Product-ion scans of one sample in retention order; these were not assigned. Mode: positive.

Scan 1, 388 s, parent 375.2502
111.0371 (46)
174.1122 (47)
195.1257 (64)
245.0691 (44)
265.1797 (55)
271.2671 (39)
281.2534 (104)
356.2794 (43)
373.3678 (45)
375.2513 (999)

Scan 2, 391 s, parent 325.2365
109.0994 (968)
179.1162 (832)
183.1137 (999)
186.2238 (787)
245.2294 (741)
285.2754 (757)
306.2520 (802)
307.2474 (983)
308.2610 (757)
309.1979 (892)

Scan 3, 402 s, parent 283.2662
93.0679 (182)
121.1027 (196)
141.0531 (171)
163.1442 (140)
193.1619 (194)
199.1700 (145)
207.1759 (194)
247.2446 (145)
265.2572 (162)
283.2647 (999)

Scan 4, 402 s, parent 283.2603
135.1127 (139)
139.1082 (92)
155.1439 (180)
185.1857 (102)
193.1908 (83)
195.1841 (156)
242.0986 (106)
242.2471 (99)
265.2535 (94)
283.2619 (999)

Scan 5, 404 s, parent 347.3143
87.0444 (432)
113.1309 (398)
133.0843 (398)
134.0851 (553)
147.1109 (418)
151.0944 (999)
271.2555 (310)
285.2847 (432)
287.1301 (297)
329.2693 (398)

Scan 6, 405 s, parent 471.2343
139.1084 (73)
185.1230 (79)
295.2331 (57)
305.2022 (88)
311.2418 (64)
385.0860 (62)
392.3538 (69)
453.3258 (73)
455.3387 (107)
471.2365 (999)

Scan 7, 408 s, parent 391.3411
107.0771 (278)
133.0815 (208)
149.0183 (218)
157.0002 (182)
177.1084 (255)
195.1205 (999)
295.2498 (291)
329.2561 (179)
389.2589 (215)
391.3356 (628)

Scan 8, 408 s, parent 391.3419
85.0993 (255)
89.0606 (653)
123.1157 (226)
133.0870 (310)
168.0399 (215)
177.1084 (273)
195.1207 (558)
196.1259 (295)
303.2244 (193)
391.3465 (999)

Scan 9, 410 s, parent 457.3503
175.1347 (91)
189.1704 (91)
207.1825 (175)
270.2458 (99)
271.1273 (88)
297.2321 (89)
333.1902 (94)
439.3480 (115)
455.2914 (133)
457.3522 (999)

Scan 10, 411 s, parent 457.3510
105.0653 (83)
107.0909 (105)
115.0767 (63)
191.1142 (71)
247.1691 (91)
269.1424 (70)
330.2125 (83)
403.2936 (64)
455.3506 (108)
457.3492 (999)

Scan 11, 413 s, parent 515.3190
133.0849 (116)
177.1126 (222)
181.1185 (48)
239.1488 (278)
239.2395 (53)
283.2620 (57)
435.3677 (999)
436.3765 (210)
512.2149 (77)
513.2247 (47)

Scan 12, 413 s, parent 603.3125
89.0591 (55)
118.0876 (81)
265.2461 (52)
283.2569 (55)
327.1902 (43)
483.3662 (117)
523.4258 (44)
600.4570 (37)
601.3845 (37)
603.3135 (999)

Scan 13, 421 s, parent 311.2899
125.1312 (999)
135.1155 (999)
163.1435 (280)
189.1065 (964)
253.2231 (947)
277.2497 (596)
281.1541 (614)
293.1637 (999)
293.2864 (561)
309.2310 (438)

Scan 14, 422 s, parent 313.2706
83.0823 (77)
123.0775 (69)
125.1356 (81)
217.1505 (70)
256.1234 (65)
259.2388 (175)
297.2480 (73)
311.2527 (85)
311.2901 (278)
313.2731 (999)

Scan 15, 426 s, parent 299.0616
217.1607 (90)
256.2656 (86)
257.2610 (249)
266.9963 (301)
267.9967 (73)
281.0504 (140)
282.0484 (72)
283.0258 (155)
285.0208 (143)
299.0611 (999)

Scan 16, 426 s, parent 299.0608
212.1671 (123)
239.2374 (55)
256.2559 (56)
257.3167 (61)
265.0233 (114)
267.0020 (115)
281.0523 (59)
283.0306 (181)
284.0339 (147)
299.0620 (999)

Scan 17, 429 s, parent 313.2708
85.0647 (121)
121.0981 (122)
239.2322 (98)
264.2075 (99)
266.9989 (93)
283.0299 (190)
299.0572 (260)
300.0627 (190)
311.2953 (105)
313.2736 (999)

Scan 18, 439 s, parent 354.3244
90.0516 (70)
99.0625 (62)
113.0748 (61)
143.1127 (112)
289.2595 (80)
313.2884 (141)
331.2996 (999)
332.3072 (130)
350.3030 (58)
354.3198 (527)

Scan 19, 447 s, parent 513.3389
89.0642 (47)
169.0456 (67)
213.1396 (61)
275.1088 (109)
309.2904 (50)
311.1786 (44)
312.2908 (45)
331.3129 (45)
511.3266 (117)
513.3403 (999)

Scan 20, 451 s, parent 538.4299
133.0861 (44)
177.1115 (78)
283.2637 (999)
284.2672 (247)
285.2666 (46)
299.2992 (52)
521.4061 (134)
522.4048 (75)
535.3412 (69)
538.4303 (205)

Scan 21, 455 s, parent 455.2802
111.1141 (25)
127.1480 (34)
149.0260 (36)
171.0105 (25)
181.1185 (41)
194.1065 (24)
295.7792 (28)
315.1544 (75)
329.1315 (43)
455.2764 (999)

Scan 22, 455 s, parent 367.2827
179.0700 (90)
189.1651 (50)
295.1842 (63)
305.2862 (80)
349.3048 (90)
350.1759 (64)
365.2017 (55)
365.2389 (58)
365.3135 (43)
367.2785 (999)

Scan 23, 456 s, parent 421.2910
133.0923 (81)
168.0833 (93)
176.7859 (66)
195.1190 (143)
259.1753 (88)
274.2595 (78)
323.2628 (118)
405.3595 (596)
406.3708 (118)
421.2870 (999)

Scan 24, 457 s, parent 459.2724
185.1072 (46)
187.1028 (29)
197.0837 (31)
223.0916 (29)
264.2285 (42)
285.1855 (35)
441.3440 (31)
456.2706 (38)
457.2923 (512)
459.2725 (999)

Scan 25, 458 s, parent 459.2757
129.0628 (43)
157.0908 (65)
182.1205 (47)
187.1018 (42)
309.2658 (58)
333.1343 (48)
423.1732 (41)
456.2759 (60)
457.2916 (288)
459.2713 (999)

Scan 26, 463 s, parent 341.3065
109.1025 (220)
163.0743 (220)
165.1572 (170)
191.1821 (228)
223.0939 (197)
225.0359 (158)
267.2665 (197)
321.3141 (120)
339.3344 (239)
341.3016 (999)

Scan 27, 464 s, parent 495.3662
95.0526 (49)
99.0845 (40)
143.1103 (35)
172.0922 (34)
208.1203 (31)
292.2141 (34)
293.1350 (35)
381.2778 (51)
479.3758 (33)
495.3708 (999)

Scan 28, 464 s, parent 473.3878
95.0515 (95)
97.1011 (115)
217.1463 (375)
239.2394 (219)
313.2727 (464)
314.2789 (145)
385.2303 (115)
455.3706 (999)
456.3755 (419)
457.3885 (117)

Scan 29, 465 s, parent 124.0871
123.0916 (92)
124.0404 (176)
124.0858 (999)

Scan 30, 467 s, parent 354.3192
85.1063 (86)
117.0715 (105)
131.0878 (132)
147.0844 (153)
283.2739 (92)
307.3054 (78)
313.2872 (216)
331.3022 (683)
332.3019 (218)
354.3172 (999)

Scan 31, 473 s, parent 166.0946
107.0609 (28)
124.0896 (151)
125.0781 (42)
151.0101 (23)
166.0973 (999)

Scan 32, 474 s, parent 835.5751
311.2978 (60)
312.3008 (36)
377.2067 (23)
458.2859 (25)
459.2602 (23)
505.3612 (24)
799.4766 (24)
832.6282 (30)
833.5545 (61)
835.5750 (999)

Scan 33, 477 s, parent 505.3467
123.0393 (48)
169.0377 (55)
200.0894 (46)
201.1444 (38)
233.1728 (78)
249.1094 (46)
359.2636 (41)
363.2472 (47)
449.3616 (63)
505.3504 (999)

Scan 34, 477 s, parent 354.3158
95.0188 (130)
99.0645 (99)
161.0948 (80)
284.2950 (175)
313.2918 (120)
314.2905 (83)
331.3015 (999)
332.3122 (164)
333.3042 (84)
354.3175 (900)

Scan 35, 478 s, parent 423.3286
109.0635 (126)
153.0616 (242)
257.2243 (116)
315.2742 (128)
323.2249 (199)
340.2406 (164)
385.2303 (133)
421.2848 (128)
421.3500 (131)
423.3224 (999)

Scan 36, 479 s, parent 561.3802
103.0487 (70)
125.0568 (63)
167.1078 (105)
175.1360 (73)
191.1432 (67)
249.1060 (201)
259.1205 (132)
263.1639 (87)
559.4034 (67)
561.3780 (999)

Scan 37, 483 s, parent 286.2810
89.0582 (710)
97.1012 (392)
101.0572 (149)
109.1043 (999)
121.1029 (570)
135.1148 (429)
162.1017 (439)
181.1546 (485)
229.1104 (373)

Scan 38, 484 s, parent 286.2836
85.1043 (518)
89.0602 (592)
101.0573 (694)
111.9684 (546)
121.1025 (536)
267.2739 (509)
284.3000 (120)
286.2840 (999)

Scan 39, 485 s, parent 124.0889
97.0818 (54)
124.0871 (999)

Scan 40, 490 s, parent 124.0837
107.0562 (13)
124.0868 (999)

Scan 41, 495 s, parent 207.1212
124.0807 (433)
165.1131 (999)
166.0787 (445)
166.0988 (369)

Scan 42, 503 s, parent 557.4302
111.0899 (611)
125.1301 (846)
164.1081 (658)
165.0870 (670)
166.1017 (999)
169.0972 (670)
177.1163 (658)
179.0681 (858)
187.0879 (705)
555.4316 (670)

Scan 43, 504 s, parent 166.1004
80.9524 (51)
84.0545 (48)
124.0868 (216)
125.0758 (69)
166.0970 (999)

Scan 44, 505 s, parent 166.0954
103.0786 (21)
107.0482 (30)
124.0872 (305)
125.0722 (104)
125.8446 (22)
148.0870 (38)
166.0992 (999)

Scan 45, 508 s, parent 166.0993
107.0626 (39)
108.0648 (28)
122.0932 (21)
124.0901 (231)
125.0724 (65)
125.0869 (40)
149.0839 (36)
166.0966 (999)

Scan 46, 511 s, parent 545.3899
81.0702 (26)
113.0988 (27)
117.0882 (32)
125.0890 (27)
185.1097 (52)
264.2692 (26)
265.0804 (386)
392.2233 (32)
405.2358 (214)
545.3942 (999)

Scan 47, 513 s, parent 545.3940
124.0871 (21)
130.1606 (14)
185.1157 (100)
265.0818 (252)
405.2399 (254)
406.2436 (61)
407.2363 (28)
441.2945 (14)
543.4142 (18)
545.3934 (999)

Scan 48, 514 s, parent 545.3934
185.1150 (52)
186.1158 (12)
191.0118 (7)
226.0362 (6)
265.0824 (188)
266.0848 (15)
405.2367 (201)
406.2432 (40)
545.3936 (999)

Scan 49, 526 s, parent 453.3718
95.0835 (422)
109.0241 (122)
111.1090 (122)
137.1306 (133)
162.1395 (133)
201.1552 (192)
241.1902 (130)
270.2371 (128)
317.2352 (122)
453.3675 (999)

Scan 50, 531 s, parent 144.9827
85.0408 (393)
103.0508 (199)
104.0459 (347)
121.9661 (999)
128.0430 (176)
144.9806 (590)

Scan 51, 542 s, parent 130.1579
87.0572 (155)
130.1613 (999)

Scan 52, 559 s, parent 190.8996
123.0981 (999)
125.0670 (849)
160.9495 (200)
190.9020 (624)

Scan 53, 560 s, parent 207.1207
148.0831 (116)
149.1017 (72)
165.0759 (40)
165.1144 (419)
166.0978 (65)
166.1178 (66)
207.1225 (999)

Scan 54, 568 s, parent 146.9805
104.0421 (164)
106.9059 (97)
107.0602 (221)
122.9686 (39)
123.9630 (839)
146.9780 (999)

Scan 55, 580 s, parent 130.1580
87.0511 (104)
130.1591 (999)

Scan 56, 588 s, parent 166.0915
83.0525 (214)
124.0867 (999)
125.0683 (165)
125.0792 (244)
125.0967 (255)
137.0693 (233)
137.1259 (56)

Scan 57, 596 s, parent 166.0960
124.0863 (343)
125.0671 (42)
148.0909 (44)
166.0991 (999)

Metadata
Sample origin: Homo sapiens
Instrument: maXis
Preparation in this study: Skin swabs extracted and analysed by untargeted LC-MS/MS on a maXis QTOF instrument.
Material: skin swab
Clinical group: healthy
Project: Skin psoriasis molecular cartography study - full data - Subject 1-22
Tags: Skin, Psoriasis
